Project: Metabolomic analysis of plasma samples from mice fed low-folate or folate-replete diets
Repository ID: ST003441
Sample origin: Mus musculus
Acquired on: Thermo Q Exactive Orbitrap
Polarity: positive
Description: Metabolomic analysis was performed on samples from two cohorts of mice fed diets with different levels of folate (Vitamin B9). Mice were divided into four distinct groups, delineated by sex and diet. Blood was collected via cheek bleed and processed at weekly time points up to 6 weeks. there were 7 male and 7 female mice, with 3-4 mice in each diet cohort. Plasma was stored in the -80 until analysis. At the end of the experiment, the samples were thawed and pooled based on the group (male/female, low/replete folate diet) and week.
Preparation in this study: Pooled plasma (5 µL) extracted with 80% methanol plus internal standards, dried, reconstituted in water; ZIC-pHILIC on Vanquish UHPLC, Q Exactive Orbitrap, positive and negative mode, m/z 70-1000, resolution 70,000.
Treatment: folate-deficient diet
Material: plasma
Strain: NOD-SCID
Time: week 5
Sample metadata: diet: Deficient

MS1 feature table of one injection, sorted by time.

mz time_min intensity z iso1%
1090.033 27.57 9.2e4 - -
1041.083 27.57 7.9e4 - -
1098.838 27.58 1.2e5 - -
1092.909 27.58 9.8e4 - -
1035.877 27.58 9.0e4 - -
1032.492 27.58 7.0e4 - -
1046.007 27.58 9.8e4 - -
1059.696 27.58 9.3e4 1 53
1041.337 27.58 8.5e4 2 105
1065.344 27.58 6.8e4 - -
1062.274 27.59 8.2e4 - -
1091.910 27.59 1.6e5 - -
1042.009 27.59 1.3e5 - -
1089.915 27.59 7.4e4 - -
1046.286 27.59 7.0e4 - -
1052.849 27.59 6.1e4 - -
1089.154 27.60 1.1e5 - -
1034.823 27.60 9.3e4 - -
1069.397 27.60 9.2e4 - -
1092.405 27.60 9.2e4 - -
1083.938 27.60 6.8e4 - -
1066.696 27.60 9.4e4 - -
1042.212 27.60 8.1e4 - -
1089.784 27.61 1.3e5 - -
1089.850 27.61 1.1e5 - -
1061.984 27.61 1.0e5 - -
1094.526 27.61 9.7e4 - -
1032.549 27.61 9.4e4 - -
1088.695 27.61 6.2e4 - -
1041.502 27.61 7.9e4 - -
1073.784 27.61 6.1e4 - -
1089.908 27.62 1.1e5 - -
1041.882 27.62 8.3e4 - -
1074.779 27.62 7.3e4 - -
1091.403 27.62 1.4e5 - -
1061.771 27.62 7.8e4 - -
1034.977 27.63 1.6e5 - -
1050.073 27.63 1.4e5 - -
1073.478 27.63 7.6e4 1 65
1062.057 27.63 7.4e4 - -
1049.488 27.63 6.5e4 - -
1042.282 27.63 9.6e4 1 64
1077.929 27.64 1.4e5 - -
1074.934 27.64 8.9e4 - -
1019.932 27.64 8.1e4 - -
1042.172 27.64 1.3e5 - -
1046.015 27.64 6.4e4 - -
1062.129 27.64 6.0e4 2 88
1055.362 27.65 9.9e4 - -
1091.159 27.65 6.7e4 - -
1092.783 27.65 6.4e4 - -
1046.542 27.65 6.7e4 - -
1035.053 27.65 1.5e5 - -
1035.165 27.66 1.1e5 - -
1041.158 27.66 7.6e4 - -
1033.504 27.66 7.4e4 - -
1091.281 27.66 1.1e5 1 74
1070.770 27.66 9.0e4 - -
1094.657 27.66 7.7e4 - -
1041.832 27.66 6.6e4 - -
1096.696 27.67 8.2e4 - -
1030.800 27.67 6.9e4 - -
1017.187 27.67 6.2e4 - -
1042.217 27.68 1.1e5 1 56
1061.842 27.68 1.0e5 - -
1041.949 27.68 7.6e4 - -
1089.033 27.68 8.3e4 - -
1075.758 27.68 8.1e4 - -
1035.680 27.68 6.6e4 - -
1092.536 27.69 8.8e4 - -
1071.336 27.69 6.1e4 - -
1035.124 27.71 7.5e4 - -
1075.666 27.71 6.4e4 - -
1015.814 27.71 6.0e4 - -
1035.014 27.73 6.8e4 - -
1090.334 27.73 6.8e4 - -
1084.754 27.75 6.1e4 - -
1014.608 27.78 8.0e4 - -
1042.080 27.78 6.2e4 - -
1092.158 27.79 6.2e4 - -
1091.787 27.90 7.3e4 - -
